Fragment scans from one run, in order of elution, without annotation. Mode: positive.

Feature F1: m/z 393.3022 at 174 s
171.0652 [115];
149.0442 [174];
145.0466 [112];
135.0276 [189];
133.0514 [224];
121.0526 [254];
119.0366 [453];
109.0506 [258];
107.0372 [681];
97.0161 [207];
95.0387 [768];
93.0243 [1000];
81.0247 [832];
69.0271 [714];
68.9904 [132];
67.0115 [442];
56.9931 [184];
55.0142 [316]

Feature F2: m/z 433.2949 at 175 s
416.2312 [1000];
416.1941 [159];
415.2360 [776];
398.2328 [273];
371.2396 [190];
353.2268 [233];
329.1121 [288];
302.1218 [119];
289.1068 [157];
207.0423 [379];
172.9817 [316];
159.0617 [354];
152.0185 [355];
145.0486 [126];
135.0692 [70];
119.0334 [207];
105.0206 [85];
85.0552 [181]

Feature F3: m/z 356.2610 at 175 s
163.0926 [107];
153.0190 [81];
152.0186 [1000];
149.0787 [100];
135.0667 [77];
134.0071 [69];
123.0659 [175];
121.0511 [247];
109.0531 [311];
107.0373 [312];
106.0172 [102];
95.0391 [184];
93.0223 [274];
81.0241 [307];
79.0096 [82];
69.0279 [286];
67.0111 [145];
55.0139 [105]

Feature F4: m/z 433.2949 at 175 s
417.2319 [41];
416.7729 [34];
416.5047 [54];
416.2356 [350];
415.5031 [42];
415.2351 [1000];
398.2279 [132];
397.2165 [45];
372.2535 [96];
359.2000 [85];
357.2029 [58];
341.2362 [86];
309.1352 [48];
238.0938 [149];
231.0788 [76];
188.0953 [47];
136.9940 [263];
95.0390 [108]

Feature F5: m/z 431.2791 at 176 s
416.2311 [256];
415.2358 [1000];
413.2278 [68];
398.2184 [86];
397.2118 [50];
369.2409 [60];
369.2177 [101];
349.0924 [41];
341.1903 [95];
197.0198 [49];
194.0121 [51];
189.1073 [74];
181.0431 [52];
140.0899 [58];
136.9924 [165];
134.0502 [54];
133.0499 [45];
107.0341 [72]

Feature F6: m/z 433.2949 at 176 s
417.2389 [74];
416.2440 [128];
415.2329 [1000];
397.2213 [326];
371.2582 [509];
361.2797 [118];
347.1557 [269];
285.1114 [207];
212.0023 [95];
203.1242 [355];
203.0687 [115];
137.9935 [169];
129.0400 [143];
128.0169 [197];
119.9413 [111];
95.0381 [313];
91.0036 [279];
71.0430 [115]

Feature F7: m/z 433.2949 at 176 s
416.2329 [110];
415.2289 [1000];
397.2392 [78];
390.2592 [85];
390.2271 [195];
371.2365 [156];
361.2116 [81];
353.2275 [246];
345.1619 [82];
317.1099 [135];
202.0120 [139];
192.9392 [346];
172.9819 [148];
136.9962 [62];
100.0241 [106];
83.9973 [387];
74.0185 [111];
69.0289 [209]

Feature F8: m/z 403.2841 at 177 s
385.2178 [740];
219.0079 [316];
213.1050 [476];
178.0268 [522];
171.0322 [269];
170.9648 [418];
164.0256 [513];
159.0261 [299];
143.0647 [685];
133.0496 [473];
108.0038 [432];
93.0219 [1000];
91.0057 [251];
86.0477 [362];
81.0259 [409];
71.9998 [594];
57.0275 [706];
55.0112 [497]

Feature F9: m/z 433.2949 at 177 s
415.2404 [744];
415.1314 [228];
388.2347 [451];
360.2054 [170];
185.0715 [244];
153.0010 [603];
143.0315 [303];
138.0746 [342];
137.9955 [785];
136.9955 [584];
122.0083 [247];
107.0361 [494];
95.0386 [392];
93.0224 [341];
80.9855 [277];
70.0298 [506];
55.0157 [1000]

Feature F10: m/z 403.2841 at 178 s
385.2130 [872];
174.9604 [220];
174.0775 [259];
174.0399 [244];
165.0977 [314];
145.0457 [385];
135.0267 [389];
131.0337 [446];
129.0142 [427];
126.9861 [463];
123.0649 [426];
109.0490 [716];
95.0405 [1000];
93.0228 [429];
92.9861 [300];
83.0021 [409];
69.0240 [405];
56.9951 [306]

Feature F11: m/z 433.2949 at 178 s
415.2384 [510];
398.2116 [159];
388.2409 [254];
378.2304 [434];
371.2385 [288];
345.1492 [156];
245.0786 [144];
207.0468 [376];
198.0845 [191];
181.0025 [412];
163.0077 [479];
149.0744 [305];
136.9951 [1000];
133.0536 [248];
83.0032 [601];
74.0172 [226];
71.0054 [435];
69.0244 [406]

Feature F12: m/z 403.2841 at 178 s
385.2144 [350];
191.0859 [301];
173.0793 [398];
149.0408 [360];
121.0524 [415];
117.0249 [238];
114.0413 [566];
110.0556 [530];
108.0382 [277];
107.0226 [242];
105.0238 [746];
97.0503 [300];
95.0397 [626];
84.0321 [413];
81.0238 [425];
69.0265 [364];
56.9907 [251];
55.0128 [1000]

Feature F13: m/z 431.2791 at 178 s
415.2410 [710];
413.2224 [263];
386.2336 [195];
373.1744 [242];
370.2213 [211];
357.1854 [259];
355.1594 [183];
237.0530 [191];
201.0895 [216];
197.0201 [206];
193.9700 [335];
174.0439 [250];
171.9753 [286];
136.9943 [1000];
120.0277 [260];
105.0209 [306];
94.0298 [374];
69.0244 [381]

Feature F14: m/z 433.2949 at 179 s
415.2292 [687];
374.2403 [276];
371.2397 [1000];
263.0561 [193];
195.0501 [192];
175.0446 [173];
161.0474 [297];
150.0090 [385];
147.0583 [182];
138.9907 [311];
136.9928 [472];
118.0342 [230];
107.0347 [615];
98.9993 [207];
94.9985 [382];
69.0311 [237];
68.9923 [183];
66.9572 [429]

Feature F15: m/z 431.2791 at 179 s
415.2318 [1000];
371.2444 [249];
359.2181 [269];
344.1986 [235];
324.1678 [320];
227.0743 [244];
189.0695 [497];
189.0470 [411];
186.0459 [260];
174.0303 [363];
161.0282 [264];
136.9916 [631];
133.0539 [325];
132.9976 [361];
119.0325 [268];
114.9327 [349];
109.0458 [273];
57.0291 [330]

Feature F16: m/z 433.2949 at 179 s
416.2281 [730];
416.1736 [309];
415.2261 [1000];
378.1628 [268];
373.1888 [318];
372.2538 [230];
350.1337 [350];
330.1230 [369];
238.0380 [353];
237.0231 [228];
187.0558 [620];
177.0820 [307];
163.0632 [319];
152.9586 [615];
129.0232 [309];
121.0513 [285];
107.0334 [507];
94.0261 [230]

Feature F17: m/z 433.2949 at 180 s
416.2427 [243];
415.2286 [1000];
398.2216 [245];
371.2411 [247];
359.2122 [404];
357.2023 [169];
345.1491 [497];
324.1547 [303];
317.1458 [578];
260.1364 [154];
231.1216 [342];
177.0358 [149];
175.0920 [135];
156.9958 [258];
141.0157 [131];
132.0326 [178];
123.0629 [358];
93.0194 [345]

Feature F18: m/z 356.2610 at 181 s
152.0173 [1000];
149.0790 [559];
135.0640 [503];
123.0667 [161];
121.0511 [713];
119.0378 [234];
109.0516 [764];
107.0382 [867];
105.0209 [389];
95.0368 [870];
93.0239 [478];
91.0062 [329];
83.0393 [225];
81.0239 [769];
79.0090 [235];
69.0259 [338];
67.0115 [225];
55.0138 [321]

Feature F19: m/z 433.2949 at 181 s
416.2365 [403];
415.2297 [706];
372.2377 [395];
359.2063 [414];
343.1858 [474];
303.1405 [469];
224.0565 [345];
174.0482 [1000];
161.0781 [399];
157.0310 [418];
123.0685 [404];
120.0339 [858];
111.0330 [500];
107.0354 [583];
93.9956 [596];
81.0237 [840];
72.0340 [543];
59.0070 [524]

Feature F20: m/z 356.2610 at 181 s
163.0922 [275];
152.0174 [947];
151.0112 [169];
149.0814 [615];
135.0643 [342];
123.0662 [293];
121.0492 [406];
109.0515 [364];
107.0370 [729];
107.0242 [377];
96.0388 [178];
95.0389 [383];
93.0233 [465];
81.0238 [903];
79.0074 [444];
69.0268 [1000];
67.0116 [574];
57.0287 [386]

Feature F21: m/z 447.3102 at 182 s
432.2355 [313];
417.2184 [607];
356.2119 [253];
355.2046 [226];
349.1474 [1000];
287.1405 [675];
251.0703 [379];
203.0263 [366];
197.0237 [639];
195.0393 [284];
161.0477 [412];
146.0199 [206];
130.0123 [492];
125.0059 [695];
122.9888 [242];
80.9830 [631];
79.9804 [246];
57.0282 [274]

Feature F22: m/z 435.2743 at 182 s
404.1173 [217];
348.1625 [304];
347.3368 [50];
345.1571 [282];
339.1257 [315];
330.1553 [346];
245.0833 [93];
226.8869 [93];
207.0751 [325];
177.0317 [359];
175.0444 [629];
173.0738 [484];
151.0296 [266];
111.0280 [545];
98.9962 [828];
95.0388 [370];
70.0220 [575];
69.0273 [1000]

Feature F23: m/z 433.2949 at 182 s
416.2285 [588];
415.2347 [783];
359.1984 [364];
347.1635 [570];
258.0450 [412];
251.0823 [533];
172.0335 [369];
167.0328 [471];
148.0324 [590];
140.0932 [415];
137.0449 [383];
135.0280 [1000];
126.9811 [644];
107.0348 [716];
81.0228 [487];
71.0033 [432];
68.9896 [557];
55.0174 [930]

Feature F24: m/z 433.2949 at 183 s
416.2352 [1000];
415.2380 [591];
361.2197 [283];
360.1998 [216];
342.1918 [275];
303.1526 [270];
291.0979 [296];
187.0389 [440];
177.1093 [191];
177.0333 [193];
159.0609 [447];
140.0281 [386];
136.9914 [266];
126.9750 [314];
125.0335 [318];
109.0502 [485];
95.0394 [442];
57.0278 [346]

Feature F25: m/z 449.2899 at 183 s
431.2202 [120];
418.2251 [122];
417.2040 [157];
361.1801 [192];
355.2125 [143];
349.1461 [450];
331.1287 [138];
313.1554 [127];
287.1458 [134];
285.1236 [185];
217.0623 [244];
197.0223 [1000];
195.0399 [141];
175.0042 [278];
136.0268 [258];
122.0195 [196];
94.0137 [285];
69.0270 [142]

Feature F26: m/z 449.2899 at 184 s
418.2195 [349];
417.2144 [632];
387.2271 [273];
349.1422 [378];
323.1237 [423];
288.1468 [265];
287.1524 [361];
205.0464 [383];
198.0305 [418];
197.0211 [1000];
195.0431 [704];
179.0148 [691];
133.0099 [303];
130.0226 [271];
109.0490 [600];
95.9674 [441];
93.9899 [321];
81.0256 [406]

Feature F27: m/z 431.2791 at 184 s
415.2495 [346];
415.2283 [1000];
413.2083 [333];
354.1996 [291];
203.0426 [393];
197.0250 [512];
195.0408 [275];
165.0407 [324];
156.0410 [551];
147.0625 [262];
143.0366 [469];
142.0225 [346];
121.0522 [312];
105.0242 [312];
93.9932 [289];
80.0120 [507];
79.9778 [432];
69.0306 [303]

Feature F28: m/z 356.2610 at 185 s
152.0177 [620];
151.0104 [586];
137.0809 [259];
135.0650 [53];
121.0478 [105];
109.0520 [143];
107.0351 [106];
107.0240 [140];
106.0168 [54];
105.0230 [93];
96.0422 [61];
95.0380 [1000];
82.0255 [54];
81.0246 [540];
69.0265 [184];
67.0112 [140];
57.0308 [76];
55.0133 [86]

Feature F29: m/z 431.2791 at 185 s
417.2159 [532];
413.2199 [478];
397.2242 [522];
369.2218 [513];
359.1927 [1000];
347.1553 [442];
281.0722 [483];
278.0833 [541];
228.0167 [402];
197.0243 [432];
137.0783 [498];
133.0054 [490];
129.0238 [416];
121.0498 [490];
109.0140 [976];
93.9898 [565];
79.9800 [781];
55.0129 [676]

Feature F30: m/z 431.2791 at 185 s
416.2360 [1000];
371.2424 [427];
369.2340 [621];
357.1893 [949];
341.1898 [403];
265.1411 [515];
259.0668 [513];
249.1054 [508];
227.0085 [745];
205.0544 [457];
189.1096 [399];
165.0751 [405];
137.9925 [456];
136.9741 [699];
134.0486 [694];
95.0011 [399];
93.9892 [409];
65.9622 [480]

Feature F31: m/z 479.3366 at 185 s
463.2837 [113];
434.2371 [175];
433.2622 [116];
418.2864 [379];
417.2851 [1000];
415.2306 [137];
405.2456 [343];
369.2234 [142];
293.0555 [120];
228.1614 [126];
221.0087 [124];
184.0191 [176];
124.9751 [145];
124.9477 [264];
122.9918 [220];
108.9766 [132];
104.0566 [117];
86.0510 [541]

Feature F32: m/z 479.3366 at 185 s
433.2898 [149];
422.1912 [171];
418.2834 [327];
417.2809 [1000];
416.2298 [147];
415.2287 [447];
380.1952 [179];
290.2006 [210];
279.1013 [269];
233.0962 [150];
200.9856 [176];
197.0213 [167];
195.0405 [150];
184.0158 [237];
181.0068 [146];
107.0387 [338];
95.0343 [154];
86.0481 [485]

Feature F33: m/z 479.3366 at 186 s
462.2784 [304];
461.2711 [376];
433.2493 [714];
420.2185 [273];
417.2818 [1000];
416.2306 [472];
415.2322 [634];
406.2426 [304];
405.2915 [272];
359.1869 [404];
349.1389 [303];
279.0981 [719];
253.0490 [292];
251.0642 [361];
227.0934 [437];
166.0071 [286];
162.0770 [442];
124.9461 [349]

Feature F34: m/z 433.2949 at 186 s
417.2415 [161];
416.2333 [240];
415.2289 [1000];
361.2108 [391];
359.1996 [537];
357.1647 [218];
341.1945 [172];
261.1633 [167];
217.1378 [201];
159.0605 [180];
149.0473 [418];
141.0032 [163];
135.0635 [290];
131.0309 [229];
112.0588 [257];
81.0238 [303];
76.9931 [209];
71.0387 [271]

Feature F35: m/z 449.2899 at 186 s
431.2242 [308];
375.1946 [181];
349.1512 [694];
265.0919 [210];
197.0225 [1000];
195.0472 [375];
179.0119 [175];
161.0752 [331];
154.0341 [225];
135.9937 [174];
135.0318 [236];
112.0703 [371];
109.0193 [283];
93.0244 [229];
69.0266 [201];
68.9911 [240];
60.0033 [340];
55.0137 [181]

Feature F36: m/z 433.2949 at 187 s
416.2286 [429];
415.2375 [637];
377.1757 [293];
371.2420 [299];
360.2147 [344];
359.1992 [1000];
301.1606 [418];
243.0754 [381];
214.0547 [466];
196.9900 [338];
150.9505 [531];
150.0832 [323];
149.0448 [331];
135.0435 [318];
133.0480 [636];
121.0478 [791];
107.0336 [412];
79.0057 [366]

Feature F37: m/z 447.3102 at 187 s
359.1966 [521];
259.1450 [375];
237.0559 [315];
236.1107 [305];
221.0946 [285];
197.0222 [506];
195.0408 [1000];
192.0562 [332];
173.0736 [369];
149.0776 [349];
121.0477 [824];
111.0290 [554];
109.0527 [423];
95.0368 [910];
93.9895 [458];
93.0224 [438];
81.0228 [527];
69.0264 [271]

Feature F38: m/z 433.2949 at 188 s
415.2392 [678];
389.2087 [221];
362.0358 [498];
361.2376 [521];
359.2030 [836];
341.1918 [196];
322.8736 [388];
257.1252 [246];
237.0677 [412];
191.0331 [800];
151.0644 [1000];
112.0661 [626];
95.0355 [973];
79.9802 [286]

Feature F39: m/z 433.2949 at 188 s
417.2026 [162];
415.2282 [317];
371.2456 [270];
359.1993 [1000];
346.1532 [110];
162.0715 [399];
105.0202 [197];
96.9676 [147];
79.9773 [218]

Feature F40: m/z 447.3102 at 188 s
385.2149 [1000];
361.1873 [842];
359.1986 [818];
349.1429 [718];
284.1422 [819];
204.0071 [539];
196.0677 [934];
196.0140 [602];
195.0422 [748];
176.0584 [935];
148.9731 [832];
140.9951 [533];
136.9916 [670];
136.9787 [939];
133.0471 [603];
107.0349 [833];
81.0226 [908];
55.0134 [721]

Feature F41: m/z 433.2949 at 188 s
417.2450 [232];
416.2220 [257];
415.2342 [1000];
387.2403 [410];
372.2450 [313];
371.2332 [338];
360.2168 [377];
359.3403 [155];
359.2004 [717];
353.2189 [215];
279.0980 [314];
237.0506 [262];
173.0866 [110];
164.0986 [703];
151.0138 [607];
135.0639 [364];
125.0093 [267];
81.0259 [278]

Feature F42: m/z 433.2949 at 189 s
428.0288 [136];
415.2331 [1000];
371.2408 [440];
362.2047 [203];
360.9429 [81];
360.2059 [238];
359.2110 [540];
357.1751 [192];
228.0315 [166];
213.8179 [68];
195.0580 [82];
171.9969 [379];
106.9961 [385];
97.0194 [287]

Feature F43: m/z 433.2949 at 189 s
418.2495 [152];
417.4719 [117];
417.2373 [235];
415.2331 [665];
388.2602 [160];
372.2401 [618];
360.2063 [499];
359.2032 [1000];
357.2756 [455];
343.2048 [128];
236.0783 [172];
195.0394 [251];
191.9799 [225];
136.9919 [366];
126.9809 [322];
107.0319 [128];
95.0372 [518];
93.0200 [392]

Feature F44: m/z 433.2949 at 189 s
417.2454 [342];
416.2387 [584];
415.2365 [864];
372.2401 [328];
371.2382 [159];
361.2330 [130];
360.2055 [1000];
359.2119 [453];
322.1404 [245];
277.0851 [404];
231.0576 [364];
195.0448 [398];
170.0553 [447];
135.0253 [273];
69.0237 [612]

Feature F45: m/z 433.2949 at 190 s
418.2421 [119];
417.2380 [117];
416.2269 [83];
415.2358 [844];
387.2317 [228];
372.2411 [386];
371.2375 [384];
361.2066 [206];
360.2022 [125];
359.2083 [1000];
341.8230 [95];
294.2220 [140];
196.0456 [259];
187.0521 [59];
147.0256 [325];
125.0458 [115];
110.0549 [153]

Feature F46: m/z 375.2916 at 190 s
187.0909 [212];
161.0775 [209];
133.0481 [406];
131.0318 [201];
121.0503 [295];
119.0344 [320];
109.0526 [496];
107.0361 [439];
105.0202 [621];
97.0515 [244];
95.0384 [913];
94.0274 [174];
93.0232 [1000];
91.0066 [401];
81.0238 [657];
69.0266 [408];
67.0108 [401];
55.0132 [538]

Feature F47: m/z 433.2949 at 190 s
416.2307 [207];
415.2289 [1000];
387.2386 [336];
384.2457 [253];
372.2404 [519];
371.2320 [196];
360.2220 [179];
359.1987 [463];
347.1631 [155];
341.1949 [455];
212.0847 [596];
198.0218 [168];
145.0461 [434];
137.0486 [269];
133.0463 [286];
107.0357 [263];
95.0013 [160];
57.0268 [167]

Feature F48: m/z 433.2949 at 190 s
416.2353 [115];
415.2220 [861];
372.2532 [73];
371.2350 [1000];
361.2144 [525];
360.2042 [667];
359.2046 [915];
358.1701 [227];
341.1945 [741];
279.0995 [116];
233.7447 [98];
231.0800 [798];
230.9850 [189];
226.0439 [91];
123.9976 [299];
95.0381 [660];
93.0227 [116];
57.0271 [544]

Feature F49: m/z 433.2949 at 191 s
415.2294 [864];
373.2470 [252];
372.2471 [219];
359.2021 [211];
341.2018 [342];
321.1741 [263];
197.0225 [204];
193.1030 [1000];
175.0307 [434];
105.0167 [655]

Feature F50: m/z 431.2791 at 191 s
416.2287 [717];
415.2532 [324];
415.2286 [386];
386.2325 [327];
371.2462 [321];
369.2211 [920];
359.2018 [1000];
149.0797 [377];
147.0632 [358];
131.0314 [497];
119.0335 [311];
105.0203 [458];
99.0292 [343];
95.0389 [762];
93.9887 [385];
81.0241 [711];
79.9803 [387];
55.0158 [364]

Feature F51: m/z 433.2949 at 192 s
430.9894 [53];
417.2515 [75];
416.2501 [319];
415.2426 [436];
399.7370 [185];
387.2422 [206];
372.2454 [150];
371.2439 [212];
362.2144 [81];
359.2053 [1000];
353.2258 [270];
279.1013 [666];
196.0500 [368];
152.0185 [314];
137.0052 [349];
121.0514 [146];
120.0345 [659];
82.0219 [271]

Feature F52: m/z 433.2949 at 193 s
415.2347 [697];
384.1648 [147];
373.2412 [46];
371.2478 [552];
360.2141 [429];
359.1995 [1000];
152.9671 [115];
137.0783 [197];
81.0236 [892];
54.9799 [126]

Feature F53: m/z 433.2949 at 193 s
415.2346 [360];
372.1811 [739];
371.2436 [224];
360.2179 [647];
359.2063 [958];
346.2625 [714];
333.1587 [318];
309.9444 [199];
285.2162 [360];
279.0999 [431];
229.0281 [368];
217.0069 [659];
149.0414 [409];
121.0499 [907];
105.0191 [643];
93.9930 [806];
69.0246 [1000];
55.0165 [797]

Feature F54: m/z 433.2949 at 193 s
416.2361 [533];
415.2372 [442];
397.2115 [194];
372.2351 [896];
371.2369 [199];
360.2032 [378];
359.1980 [829];
293.1261 [1000];
279.0959 [271];
198.0253 [130];
193.0306 [196];
159.0567 [338];
149.0363 [831];
147.0628 [90];
135.0252 [422];
121.0514 [716];
82.0248 [466];
69.0240 [488]

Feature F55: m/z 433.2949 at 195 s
415.2337 [653];
371.2518 [418];
359.2127 [410];
357.1707 [1000];
354.2012 [182];
341.1826 [564];
295.0944 [701];
279.0987 [202];
245.1212 [576];
199.0634 [288];
194.0262 [533];
175.0535 [339];
161.0397 [715];
142.0028 [378];
140.9958 [483];
110.9968 [348];
98.9954 [920];
81.0226 [313]

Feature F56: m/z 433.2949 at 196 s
416.2249 [551];
397.2168 [757];
372.4594 [459];
343.1729 [738];
248.1394 [749];
247.0526 [669];
245.1071 [676];
197.0244 [528];
190.0725 [893];
135.9978 [609];
134.0128 [544];
120.0023 [674];
109.9845 [422];
106.9961 [783];
95.9673 [588];
94.9941 [877];
93.9915 [1000];
69.0235 [715]

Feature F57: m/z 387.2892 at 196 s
243.1575 [284];
187.0913 [271];
163.0960 [459];
147.0654 [271];
133.0495 [214];
123.0688 [217];
121.0520 [527];
119.0339 [728];
111.0297 [230];
109.0532 [519];
107.0368 [628];
95.0413 [292];
93.0221 [1000];
81.0256 [361];
69.0260 [602];
67.0113 [318];
57.0296 [259];
55.0136 [238]

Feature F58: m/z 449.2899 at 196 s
387.2336 [377];
358.1911 [324];
355.2195 [411];
287.1006 [277];
265.0854 [396];
256.1375 [407];
208.0783 [289];
195.0738 [286];
195.0460 [1000];
159.0256 [289];
135.0681 [458];
109.0522 [511];
97.0185 [356];
95.0372 [534];
93.9896 [313];
87.0002 [323];
72.0401 [322];
62.9372 [401]

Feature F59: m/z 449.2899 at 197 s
432.2335 [448];
431.2286 [407];
418.2123 [417];
417.2137 [405];
403.2240 [274];
400.2025 [232];
387.2354 [694];
375.2005 [462];
375.1650 [273];
233.0810 [256];
201.0732 [371];
197.0208 [1000];
195.0436 [702];
168.0212 [262];
133.0460 [275];
124.9675 [357];
110.9896 [239];
58.0233 [469]

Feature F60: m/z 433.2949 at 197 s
416.2292 [255];
415.2225 [1000];
361.1608 [165];
360.1692 [152];
359.2081 [689];
295.0956 [232];
256.1589 [268];
238.0651 [288];
236.1483 [797];
233.0607 [358];
201.0325 [276];
197.0293 [322];
196.0446 [181];
158.0556 [136];
123.9891 [166];
123.0652 [237];
109.9838 [295];
79.9776 [500]

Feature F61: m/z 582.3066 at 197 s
565.3244 [10];
417.2407 [56];
416.2362 [135];
415.2316 [510];
397.2174 [30];
341.1882 [13];
244.0036 [33];
240.1716 [11];
190.9603 [118];
190.0827 [12];
189.9567 [1000];
181.0903 [13];
171.0605 [11];
159.9875 [12];
154.0454 [14];
67.0108 [13]

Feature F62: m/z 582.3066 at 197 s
510.2097 [11];
416.2395 [169];
415.2333 [543];
397.2216 [14];
354.2398 [12];
353.2292 [22];
190.9595 [59];
189.9571 [1000];
187.9925 [13];
165.0704 [12];
163.0845 [10];
142.9810 [24];
69.0255 [14]

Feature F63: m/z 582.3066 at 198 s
509.2243 [11];
417.2480 [41];
416.2345 [187];
415.7846 [12];
415.2332 [511];
414.9558 [12];
397.2169 [43];
369.2237 [15];
353.2169 [14];
341.1782 [14];
258.0326 [13];
221.1748 [19];
209.0767 [11];
191.9617 [57];
190.9608 [68];
189.9576 [1000];
121.0461 [11];
95.0382 [40]

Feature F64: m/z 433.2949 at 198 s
371.2393 [440];
293.0859 [402];
289.1186 [359];
281.1131 [656];
237.0522 [806];
201.1089 [777];
198.0259 [739];
196.0459 [447];
195.0518 [444];
186.0985 [378];
179.0191 [387];
165.0789 [493];
135.0154 [484];
109.9828 [986];
105.0170 [604];
94.9899 [603];
93.9892 [477];
93.0235 [1000]

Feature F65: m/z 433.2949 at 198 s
415.2324 [349];
387.2261 [249];
371.2393 [281];
361.2055 [266];
359.2065 [718];
344.1669 [512];
337.1393 [226];
253.0827 [222];
198.0232 [593];
197.0240 [252];
193.0979 [299];
175.0994 [255];
162.0748 [696];
151.0180 [306];
135.0599 [303];
135.0275 [261];
121.0550 [236];
112.0646 [1000]

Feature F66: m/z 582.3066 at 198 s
417.2410 [30];
416.2351 [189];
415.2351 [488];
397.2242 [15];
353.2034 [29];
341.1969 [33];
265.9654 [25];
244.0137 [12];
217.1137 [21];
203.1251 [19];
190.9597 [114];
189.9566 [1000];
189.0642 [61];
188.0967 [24];
159.0710 [18];
154.0329 [10];
152.9747 [10];
114.0507 [17]

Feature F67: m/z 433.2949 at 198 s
417.2337 [195];
417.2070 [226];
416.2312 [186];
415.2332 [409];
369.2258 [207];
359.2079 [1000];
216.9738 [297];
196.0744 [211];
195.0497 [401];
175.0580 [113];
165.1028 [196];
135.0727 [231];
135.0612 [278];
112.0698 [228];
109.0530 [192];
95.0360 [208];
84.0362 [166];
79.9772 [122]

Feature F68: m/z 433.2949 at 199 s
416.2647 [103];
416.2387 [175];
415.2342 [670];
400.1951 [98];
387.2443 [172];
371.2432 [286];
361.2095 [364];
360.3593 [119];
360.2074 [333];
359.1990 [1000];
196.0505 [272];
187.0909 [152];
169.0457 [184];
135.0641 [123];
126.0840 [90];
116.9631 [302];
112.9364 [91];
112.0632 [824]

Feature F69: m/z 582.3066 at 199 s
517.2493 [25];
501.2829 [24];
416.2367 [104];
415.2342 [581];
353.2399 [27];
283.1823 [26];
271.0757 [21];
244.0045 [38];
203.1220 [25];
190.9597 [73];
190.2136 [23];
190.0456 [24];
189.9583 [1000];
159.0272 [38];
142.0117 [29];
135.0641 [16];
109.0560 [16];
95.0435 [31]

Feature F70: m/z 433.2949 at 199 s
416.4334 [35];
415.2284 [1000];
415.1724 [140];
387.2366 [553];
372.2393 [209];
371.2392 [184];
360.2023 [304];
359.9524 [51];
359.2002 [996];
279.0990 [298];
142.0757 [107];
124.9704 [350];
124.0636 [424];
119.0350 [121];
112.0612 [594];
93.0226 [68]

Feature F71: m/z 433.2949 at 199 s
431.7528 [101];
430.8494 [54];
416.2594 [453];
416.2394 [484];
415.2312 [1000];
387.2274 [194];
372.2541 [171];
371.2400 [180];
360.2130 [65];
359.2048 [786];
344.1750 [257];
343.1999 [265];
296.1060 [202];
180.0217 [38];
135.0654 [765];
84.0329 [627]

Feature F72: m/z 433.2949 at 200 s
415.2421 [210];
387.2353 [148];
371.2425 [755];
371.2064 [149];
361.8120 [50];
360.2062 [443];
359.2042 [1000];
281.0792 [299];
255.1180 [142];
197.0244 [120];
161.0779 [179];
148.0667 [310];
136.0324 [300];
111.0074 [594];
110.9792 [867];
84.0362 [281]

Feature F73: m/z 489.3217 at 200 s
471.2634 [424];
438.2507 [215];
427.2625 [1000];
416.2336 [619];
415.2351 [574];
413.2502 [190];
397.2187 [278];
359.1989 [215];
307.0933 [229];
274.0802 [470];
243.0253 [171];
228.9803 [326];
143.8964 [287];
137.0117 [347];
104.0583 [342];
83.0374 [760];
72.0378 [179];
70.0184 [273]

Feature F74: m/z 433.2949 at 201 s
415.9889 [191];
415.2435 [723];
404.2447 [174];
359.1953 [555];
311.1257 [240];
261.0968 [314];
245.0899 [300];
233.1386 [372];
187.0907 [138];
180.0072 [451];
169.0485 [250];
164.0194 [224];
125.0443 [540];
110.9965 [467];
107.8962 [128];
84.9481 [167];
70.0276 [403];
55.0152 [1000]

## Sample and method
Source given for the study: Marine sponges, algae and tunicates
Study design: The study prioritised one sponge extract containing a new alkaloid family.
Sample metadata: extract: n-BuOH partition of EtOH extract; method: UPLC-QTOF MS/MS, Agilent 6545; material: marine sponge n-BuOH extract
Data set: Marine Specimens Lab
Repository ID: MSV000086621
